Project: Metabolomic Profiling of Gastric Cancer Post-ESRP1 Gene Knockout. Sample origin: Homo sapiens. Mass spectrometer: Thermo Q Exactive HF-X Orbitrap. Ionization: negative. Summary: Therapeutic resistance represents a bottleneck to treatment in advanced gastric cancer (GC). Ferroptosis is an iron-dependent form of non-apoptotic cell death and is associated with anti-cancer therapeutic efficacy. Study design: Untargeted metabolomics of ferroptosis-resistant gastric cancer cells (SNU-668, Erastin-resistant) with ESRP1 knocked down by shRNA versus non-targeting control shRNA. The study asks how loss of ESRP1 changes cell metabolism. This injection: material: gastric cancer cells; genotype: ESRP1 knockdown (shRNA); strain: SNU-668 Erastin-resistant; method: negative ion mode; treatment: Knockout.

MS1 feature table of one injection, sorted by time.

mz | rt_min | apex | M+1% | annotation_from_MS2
91.0025 | 2.09 | 3.6e7 | - |
89.0233 | 2.10 | 5.0e7 | - |
91.0025 | 2.12 | 3.7e7 | - |
96.9590 | 2.13 | 6.3e6 | - |
91.0026 | 2.17 | 3.8e7 | - |
91.0026 | 2.20 | 3.7e7 | - |
91.0026 | 2.22 | 3.6e7 | - |
96.9590 | 2.23 | 6.0e6 | - |
89.0233 | 2.24 | 4.4e7 | - |
91.0026 | 2.26 | 3.8e7 | - |
89.0233 | 2.31 | 4.2e7 | 3 |
91.0026 | 2.31 | 3.7e7 | - |
91.0026 | 2.38 | 3.7e7 | - |
91.0026 | 2.40 | 3.8e7 | - |
91.0026 | 2.45 | 3.7e7 | - |
89.0233 | 2.48 | 3.8e7 | - |
91.0026 | 2.49 | 3.5e7 | - |
91.0026 | 2.51 | 3.9e7 | - |
89.0233 | 2.54 | 3.6e7 | - |
91.0026 | 2.56 | 3.7e7 | - |
91.0026 | 2.58 | 3.4e7 | - |
89.0233 | 2.65 | 3.4e7 | - |
91.0026 | 2.65 | 3.8e7 | - |
91.0026 | 2.68 | 3.8e7 | - |
89.0233 | 2.68 | 3.4e7 | - |
89.0233 | 2.73 | 3.2e7 | - |
89.0233 | 2.79 | 3.1e7 | - |
91.0026 | 2.80 | 4.0e7 | - |
89.0233 | 2.82 | 2.9e7 | - |
91.0026 | 2.83 | 3.7e7 | - |
218.1030 | 2.83 | 9.4e6 | 10 | pantothenic acid, C9H17NO5 [M-H]-
245.1140 | 2.85 | 5.4e6 | 13 | C10H17N2O5-
91.0026 | 2.90 | 3.9e7 | - |
89.0233 | 2.91 | 2.9e7 | - |
89.0233 | 2.93 | 2.9e7 | - |
91.0026 | 2.95 | 3.9e7 | - |
89.0233 | 2.95 | 2.9e7 | - |
89.0233 | 2.99 | 3.0e7 | - |
89.0233 | 3.05 | 2.9e7 | - |
205.8391 | 3.06 | 4.2e6 | - |
207.8362 | 3.07 | 4.0e6 | - |
91.0026 | 3.08 | 3.6e7 | - |
91.0026 | 3.10 | 4.1e7 | - |
89.0233 | 3.10 | 3.0e7 | - |
89.0233 | 3.14 | 2.9e7 | - |
158.9777 | 3.14 | 1.0e7 | - |
89.0233 | 3.15 | 2.9e7 | - |
148.9489 | 3.17 | 5.7e6 | 2 |
91.0026 | 3.19 | 4.0e7 | - |
89.0233 | 3.19 | 3.0e7 | - |
203.0821 | 3.22 | 2.3e7 | 13 |
91.0026 | 3.24 | 4.0e7 | - |
89.0234 | 3.25 | 2.8e7 | - |
116.9275 | 3.27 | 5.3e6 | - |
266.0200 | 3.27 | 4.9e6 | - |
91.0026 | 3.27 | 4.1e7 | - |
181.0054 | 3.27 | 5.3e6 | 13 |
198.0321 | 3.28 | 1.8e8 | 10 | C9H9ClNO2-
190.0538 | 3.28 | 3.9e7 | 7 | C7H12NO3S-
134.8937 | 3.28 | 4.0e6 | - |
279.0984 | 3.30 | 4.3e6 | 15 | Asp-Phe, C13H16N2O5 [M-H]-
312.0129 | 3.31 | 4.0e6 | - |
158.9777 | 3.34 | 7.6e6 | - |
158.9777 | 3.36 | 8.0e6 | - |
91.0026 | 3.39 | 4.4e7 | - |
91.0026 | 3.45 | 4.2e7 | - |
91.0026 | 3.48 | 4.2e7 | - |
91.0026 | 3.52 | 4.3e7 | - |
89.0234 | 3.55 | 2.2e7 | - |
91.0026 | 3.62 | 4.4e7 | - |
89.0233 | 3.62 | 2.2e7 | - |
89.0233 | 3.65 | 2.1e7 | - |
91.0026 | 3.66 | 4.4e7 | - |
91.0026 | 3.69 | 4.5e7 | - |
89.0233 | 3.69 | 2.1e7 | - |
91.0026 | 3.72 | 4.4e7 | - |
112.9846 | 3.78 | 3.9e6 | 3 |
91.0026 | 3.79 | 4.4e7 | - |
89.0233 | 3.80 | 2.1e7 | - |
91.0026 | 3.81 | 4.2e7 | - |
91.0026 | 3.84 | 4.4e7 | - |
91.0026 | 3.85 | 4.5e7 | - |
91.0026 | 3.91 | 4.3e7 | - |
273.1278 | 3.92 | 4.7e6 | 13 |
91.0026 | 3.95 | 4.3e7 | - |
138.9200 | 3.98 | 8.0e6 | - |
192.0660 | 3.98 | 1.1e7 | 12 | C10H11NO3 [M-H]-
91.0026 | 4.02 | 4.5e7 | - |
91.0026 | 4.09 | 4.6e7 | - |
374.2212 | 4.11 | 2.0e7 | 21 |
384.2500 | 4.12 | 7.3e6 | 21 |
91.0026 | 4.14 | 4.5e7 | - |
148.9489 | 4.14 | 1.3e7 | - |
91.0026 | 4.17 | 4.3e7 | - |
89.0234 | 4.24 | 2.0e7 | - |
91.0026 | 4.27 | 4.4e7 | - |
91.0026 | 4.29 | 4.6e7 | - |
92.9269 | 4.30 | 3.9e6 | - |
128.8912 | 4.32 | 4.2e6 | - |
128.8912 | 4.34 | 4.1e6 | - |
91.0026 | 4.38 | 4.8e7 | - |
91.0026 | 4.39 | 4.3e7 | - |
128.8912 | 4.41 | 4.6e6 | - |
92.9269 | 4.43 | 4.3e6 | - |
91.0026 | 4.44 | 4.8e7 | - |
128.8912 | 4.46 | 4.6e6 | 16 |
91.0026 | 4.48 | 4.8e7 | - |
128.8912 | 4.50 | 4.9e6 | - |
92.9269 | 4.50 | 4.2e6 | - |
91.0026 | 4.52 | 4.6e7 | - |
128.8912 | 4.54 | 5.0e6 | - |
92.9269 | 4.57 | 4.4e6 | - |
128.8911 | 4.58 | 5.3e6 | - |
205.8392 | 4.59 | 8.9e6 | - |
158.9778 | 4.59 | 1.6e7 | - |
128.8912 | 4.60 | 5.6e6 | - |
92.9269 | 4.61 | 4.5e6 | - |
487.3050 | 4.63 | 1.8e7 | 26 |
497.3337 | 4.63 | 5.3e6 | 29 |
91.0026 | 4.64 | 5.0e7 | - |
128.8911 | 4.69 | 5.6e6 | - |
91.0025 | 4.71 | 4.9e7 | - |
92.9269 | 4.73 | 4.8e6 | - |
91.0026 | 4.74 | 4.7e7 | - |
91.0026 | 4.76 | 4.8e7 | - |
80.9738 | 4.76 | 4.0e6 | - |
128.8912 | 4.79 | 6.7e6 | - |
91.0026 | 4.83 | 4.6e7 | - |
80.9738 | 4.83 | 3.9e6 | - |
80.9738 | 4.86 | 3.8e6 | - |
202.1079 | 4.86 | 6.1e6 | 11 |
207.8362 | 4.89 | 8.5e6 | - |
128.8911 | 4.91 | 6.6e6 | - |
80.9738 | 4.91 | 4.1e6 | - |
91.0026 | 4.92 | 4.9e7 | - |
128.8911 | 4.95 | 6.9e6 | - |
158.9777 | 4.97 | 1.6e7 | - |
91.0026 | 4.98 | 4.6e7 | - |
80.9738 | 4.98 | 4.0e6 | - |
128.8911 | 5.01 | 7.6e6 | - |
92.9269 | 5.02 | 5.4e6 | - |
91.0026 | 5.03 | 4.7e7 | - |
80.9738 | 5.05 | 4.2e6 | - |
155.9103 | 5.06 | 9.6e6 | - |
128.8911 | 5.06 | 7.5e6 | - |
92.9269 | 5.07 | 5.2e6 | - |
80.9738 | 5.07 | 3.8e6 | - |
91.0026 | 5.08 | 4.9e7 | - |
92.9269 | 5.10 | 5.4e6 | - |
128.8911 | 5.12 | 7.8e6 | - |
80.9738 | 5.15 | 4.3e6 | - |
158.9777 | 5.16 | 1.7e7 | 2 |
128.8911 | 5.18 | 8.1e6 | - |
91.0026 | 5.19 | 4.8e7 | - |
80.9738 | 5.21 | 4.6e6 | - |
128.8912 | 5.23 | 8.2e6 | - |
158.9777 | 5.23 | 1.4e7 | - |
91.0026 | 5.24 | 4.5e7 | - |
110.9250 | 5.25 | 3.8e6 | - |
158.9777 | 5.26 | 1.4e7 | - |
80.9738 | 5.26 | 5.0e6 | - |
94.9240 | 5.26 | 4.1e6 | - |
128.8912 | 5.26 | 8.8e6 | - |
91.0026 | 5.30 | 4.9e7 | - |
92.9271 | 5.30 | 5.8e6 | - |
158.9777 | 5.32 | 1.7e7 | - |
80.9738 | 5.35 | 4.6e6 | - |
110.9250 | 5.37 | 3.9e6 | - |
158.9777 | 5.41 | 1.6e7 | - |
353.0486 | 5.41 | 7.2e6 | 20 |
91.0026 | 5.43 | 5.0e7 | - |
91.0026 | 5.46 | 4.7e7 | - |
94.9240 | 5.47 | 4.9e6 | - |
128.8912 | 5.49 | 1.1e7 | - |
110.9250 | 5.49 | 3.8e6 | - |
110.9250 | 5.52 | 4.2e6 | - |
92.9269 | 5.52 | 6.9e6 | - |
91.0026 | 5.55 | 4.9e7 | - |
158.9777 | 5.55 | 1.6e7 | - |
110.9250 | 5.56 | 4.5e6 | - |
112.9845 | 5.57 | 3.9e6 | - |
80.9738 | 5.58 | 5.4e6 | - |
209.9486 | 5.59 | 2.4e7 | - |
281.9173 | 5.59 | 4.9e6 | - |
269.8914 | 5.59 | 4.1e6 | - |
158.9777 | 5.61 | 1.8e7 | - |
92.9269 | 5.62 | 6.8e6 | - |
94.9240 | 5.62 | 4.8e6 | - |
128.8912 | 5.63 | 1.1e7 | - |
242.8722 | 5.64 | 6.6e6 | 27 |
244.8694 | 5.64 | 7.9e6 | - |
254.8983 | 5.66 | 1.1e7 | 24 |
110.9250 | 5.66 | 5.0e6 | - |
80.9738 | 5.67 | 5.7e6 | - |
91.0026 | 5.68 | 5.1e7 | - |
279.9201 | 5.68 | 8.3e6 | - |
262.9300 | 5.68 | 6.7e6 | 27 |
252.9011 | 5.70 | 1.3e7 | 26 |
148.9489 | 5.70 | 2.2e7 | - |
150.9460 | 5.70 | 1.0e7 | 2 |
165.9391 | 5.70 | 7.9e6 | - |
187.0969 | 5.70 | 4.2e6 | 9 |
134.8938 | 5.72 | 4.3e6 | - |
264.9272 | 5.73 | 4.2e6 | - |
158.9777 | 5.73 | 1.6e7 | - |
110.9249 | 5.77 | 4.4e6 | - |
158.9777 | 5.78 | 1.6e7 | 2 |
599.2673 | 5.78 | 7.3e6 | 65 |
160.8412 | 5.81 | 9.9e7 | 3 |
164.8353 | 5.81 | 3.0e7 | - |
158.8459 | 5.81 | 6.7e6 | - |
80.9739 | 5.81 | 6.5e6 | - |
110.9250 | 5.81 | 5.0e6 | - |
138.9200 | 5.82 | 2.8e7 | 13 |
94.9240 | 5.83 | 6.6e6 | - |
142.9143 | 5.84 | 5.4e6 | - |
91.0026 | 5.85 | 5.2e7 | - |
128.8911 | 5.86 | 1.3e7 | 14 |
165.9782 | 5.86 | 7.0e6 | 7 |
234.8405 | 5.86 | 4.1e6 | 22 |
155.9102 | 5.87 | 2.3e7 | - |
157.9074 | 5.87 | 1.7e7 | 12 |
132.8854 | 5.87 | 5.7e6 | 10 |
192.9582 | 5.87 | 4.0e6 | - |
94.9239 | 5.88 | 9.6e6 | - |
82.9708 | 5.92 | 5.0e6 | - |
182.9294 | 5.93 | 5.5e7 | 13 |
128.8911 | 5.93 | 1.2e7 | - |
685.1998 | 5.94 | 1.0e7 | 37 |
242.1759 | 5.94 | 4.0e6 | 20 |
221.0815 | 5.96 | 1.6e8 | 14 |
279.0403 | 5.96 | 6.4e6 | 18 |
315.0045 | 5.96 | 4.3e6 | 23 |
381.9231 | 5.97 | 5.0e6 | 17 |
112.9845 | 5.97 | 4.2e6 | - |
94.9240 | 5.99 | 1.4e7 | - |
421.1418 | 5.99 | 6.7e6 | 24 |
112.9846 | 6.00 | 4.4e6 | - |
209.9485 | 6.01 | 2.0e8 | 12 |
303.1447 | 6.01 | 8.3e6 | 16 | C14H23O7-
91.0026 | 6.02 | 4.5e7 | - |
339.1631 | 6.02 | 3.9e6 | 21 | C18H27O4S-
449.1730 | 6.04 | 5.3e6 | 24 |
108.9009 | 6.04 | 4.0e6 | - |
353.1789 | 6.06 | 6.0e6 | 21 |
457.3102 | 6.07 | 4.5e6 | 29 |
411.3049 | 6.08 | 3.5e7 | 29 |
447.2814 | 6.08 | 3.2e7 | 28 |
469.2632 | 6.08 | 5.5e6 | 26 |
187.8603 | 6.10 | 8.2e6 | 3 |
89.0233 | 6.11 | 1.5e7 | - |
94.9240 | 6.12 | 1.9e7 | - |
94.9240 | 6.15 | 1.8e7 | - |
82.9708 | 6.15 | 9.1e6 | - |
172.8417 | 6.15 | 5.1e6 | - |
174.8388 | 6.15 | 5.1e6 | - |
119.9459 | 6.16 | 1.6e7 | - |
201.8014 | 6.16 | 1.4e7 | - |
193.8149 | 6.16 | 7.1e6 | - |
265.1478 | 6.16 | 5.5e6 | 12 |
197.8074 | 6.17 | 1.4e8 | 2 |
195.8103 | 6.17 | 1.1e8 | - |
91.0026 | 6.18 | 4.2e7 | - |
205.8391 | 6.18 | 1.7e7 | - |
207.8362 | 6.18 | 1.5e7 | - |
112.9845 | 6.18 | 6.1e6 | 3 |
209.8332 | 6.18 | 5.7e6 | - |
297.1527 | 6.18 | 5.9e6 | 16 |
524.2771 | 6.19 | 5.7e6 | 26 | LPE 22:6, C27H44NO7P [M-H]-
89.0233 | 6.21 | 1.4e7 | - |
450.2620 | 6.21 | 5.2e6 | 20 | LPE 16:1, C21H42NO7P [M-H]-
794.5464 | 6.21 | 4.2e6 | - |
500.2774 | 6.22 | 8.3e6 | 33 |
99.9247 | 6.23 | 4.2e6 | - |
311.1685 | 6.24 | 3.6e7 | 19 | C17H27O3S-
102.9557 | 6.25 | 6.8e6 | - |
82.9708 | 6.26 | 8.6e6 | - |
100.9325 | 6.27 | 6.2e6 | - |
119.9459 | 6.28 | 1.7e7 | - |
112.9845 | 6.28 | 6.2e6 | - |
341.1787 | 6.29 | 7.9e6 | 19 |
325.1842 | 6.30 | 8.6e7 | 21 |
89.0234 | 6.30 | 1.2e7 | - |
452.2776 | 6.30 | 7.7e6 | 25 | LPE 16:0, C21H44NO7P [M-H]-
478.2931 | 6.31 | 1.6e7 | 25 | LPE 18:1, C23H46NO7P [M-H]-
82.9708 | 6.31 | 7.4e6 | - |
116.9198 | 6.31 | 4.9e6 | - |
100.9325 | 6.33 | 9.6e6 | - |
764.4991 | 6.33 | 5.7e6 | 48 |
355.1944 | 6.34 | 1.0e7 | 20 | C19H31O4S-
339.1996 | 6.35 | 8.9e7 | 22 |
436.2826 | 6.35 | 5.4e7 | 24 | C21H43NO6P-
530.3009 | 6.35 | 5.1e6 | 28 |
80.9738 | 6.36 | 1.5e7 | - |
327.2326 | 6.36 | 9.1e6 | 29 |
509.2873 | 6.36 | 4.8e6 | 26 |
462.2983 | 6.37 | 9.7e6 | 29 | C23H46NO6P [M-H]-
556.3165 | 6.37 | 5.2e6 | 51 |
506.3240 | 6.37 | 4.5e6 | 30 |
566.3453 | 6.37 | 3.8e6 | 26 |
341.1952 | 6.38 | 4.0e6 | 25 |
271.2280 | 6.38 | 1.3e8 | 18 | C16H31O3-
153.8677 | 6.38 | 3.6e7 | - |
155.8647 | 6.38 | 2.2e7 | - |
307.2043 | 6.38 | 1.1e7 | 19 |
132.8992 | 6.38 | 5.4e6 | - |
225.2220 | 6.38 | 4.9e6 | 16 |
154.8678 | 6.38 | 4.3e6 | - |
297.2433 | 6.39 | 5.3e7 | 19 |
333.2199 | 6.39 | 5.3e6 | - |
134.8937 | 6.40 | 1.1e8 | - |
136.8907 | 6.40 | 3.7e7 | - |
116.9275 | 6.40 | 2.5e7 | - |
135.8938 | 6.40 | 1.4e7 | 5 |
80.9157 | 6.41 | 5.5e6 | - |
132.9225 | 6.42 | 1.7e7 | - |
116.9198 | 6.42 | 8.7e6 | - |
285.2433 | 6.42 | 1.3e7 | 17 |
480.3087 | 6.42 | 1.2e7 | 28 |
99.9247 | 6.42 | 8.6e6 | - |
112.9845 | 6.44 | 6.6e6 | - |
577.3439 | 6.45 | 5.6e6 | 47 |
94.9240 | 6.46 | 1.6e7 | - |
112.9845 | 6.47 | 7.0e6 | - |
464.3137 | 6.48 | 6.3e6 | 31 | C23H47NO6P-
299.2589 | 6.49 | 3.9e7 | 19 |
485.2818 | 6.50 | 1.3e7 | 32 |
158.9747 | 6.51 | 1.1e8 | 3 |
115.9197 | 6.51 | 7.8e7 | - |
100.9325 | 6.51 | 1.9e7 | - |
159.9747 | 6.51 | 1.3e7 | 10 |
116.9198 | 6.51 | 9.5e6 | - |
156.9801 | 6.51 | 6.1e6 | 4 |
113.9252 | 6.51 | 4.7e6 | - |
599.3192 | 6.54 | 3.9e6 | 31 | LPI 18:0, C27H53O12P [M-H]-
80.9738 | 6.57 | 2.8e7 | - |
209.9485 | 6.57 | 4.4e6 | - |
94.9240 | 6.58 | 1.9e7 | - |
121.9430 | 6.58 | 1.3e7 | - |
102.9557 | 6.58 | 1.0e7 | - |
108.9009 | 6.59 | 5.4e6 | - |
92.9269 | 6.60 | 2.8e7 | - |
78.9178 | 6.62 | 5.6e6 | - |
82.9708 | 6.63 | 1.3e7 | - |
116.9198 | 6.63 | 6.8e6 | - |
80.9157 | 6.63 | 6.8e6 | - |
104.9528 | 6.63 | 3.9e6 | - |
792.5307 | 6.65 | 4.2e6 | 65 |
129.9748 | 6.65 | 3.9e6 | - |
80.9738 | 6.66 | 3.1e7 | - |
108.9009 | 6.66 | 4.4e6 | - |
102.9557 | 6.72 | 1.0e7 | - |
99.9247 | 6.72 | 7.5e6 | - |
116.9198 | 6.74 | 7.7e6 | - |
80.9158 | 6.75 | 7.7e6 | - |
80.9157 | 6.77 | 7.6e6 | - |
99.9247 | 6.78 | 7.5e6 | - |
80.9738 | 6.79 | 3.6e7 | - |
100.9325 | 6.82 | 1.7e7 | - |
102.9557 | 6.82 | 1.1e7 | 3 |
108.9009 | 6.83 | 5.4e6 | - |
129.9748 | 6.83 | 4.8e6 | - |
112.9846 | 6.84 | 1.1e7 | 3 |
146.9651 | 6.86 | 1.1e8 | - |
80.9738 | 6.87 | 3.2e7 | - |
116.9198 | 6.87 | 9.1e6 | - |
108.9009 | 6.87 | 5.5e6 | - |
113.9252 | 6.88 | 4.0e6 | - |
102.9557 | 6.90 | 1.2e7 | - |
99.9249 | 6.94 | 8.2e6 | - |
113.9252 | 6.96 | 4.5e6 | - |
80.9738 | 6.97 | 3.4e7 | - |
116.9198 | 6.97 | 9.0e6 | 8 |
108.9009 | 6.98 | 6.0e6 | - |
129.9748 | 6.99 | 4.8e6 | - |
100.9325 | 7.00 | 1.9e7 | - |
132.9225 | 7.00 | 1.7e7 | - |
99.9247 | 7.00 | 9.4e6 | - |
80.9738 | 7.02 | 3.4e7 | - |
108.9009 | 7.02 | 6.2e6 | - |
102.9557 | 7.03 | 1.2e7 | - |
104.9528 | 7.03 | 4.3e6 | - |
102.9557 | 7.06 | 1.1e7 | - |
113.9252 | 7.10 | 4.1e6 | - |
100.9325 | 7.11 | 1.7e7 | - |
129.9748 | 7.11 | 5.3e6 | - |
146.9650 | 7.12 | 1.1e8 | - |
116.9198 | 7.12 | 8.6e6 | - |
112.9846 | 7.14 | 6.6e6 | - |
80.9157 | 7.14 | 8.8e6 | - |
78.9178 | 7.14 | 7.1e6 | - |
99.9247 | 7.16 | 8.5e6 | - |
80.9159 | 7.16 | 8.1e6 | - |
104.9528 | 7.19 | 4.8e6 | - |
146.9650 | 7.20 | 1.3e8 | - |
112.9846 | 7.20 | 1.2e7 | - |
144.9225 | 7.20 | 8.3e6 | - |
116.9199 | 7.20 | 7.4e6 | - |
121.9430 | 7.22 | 1.5e7 | - |
102.9557 | 7.22 | 1.5e7 | - |
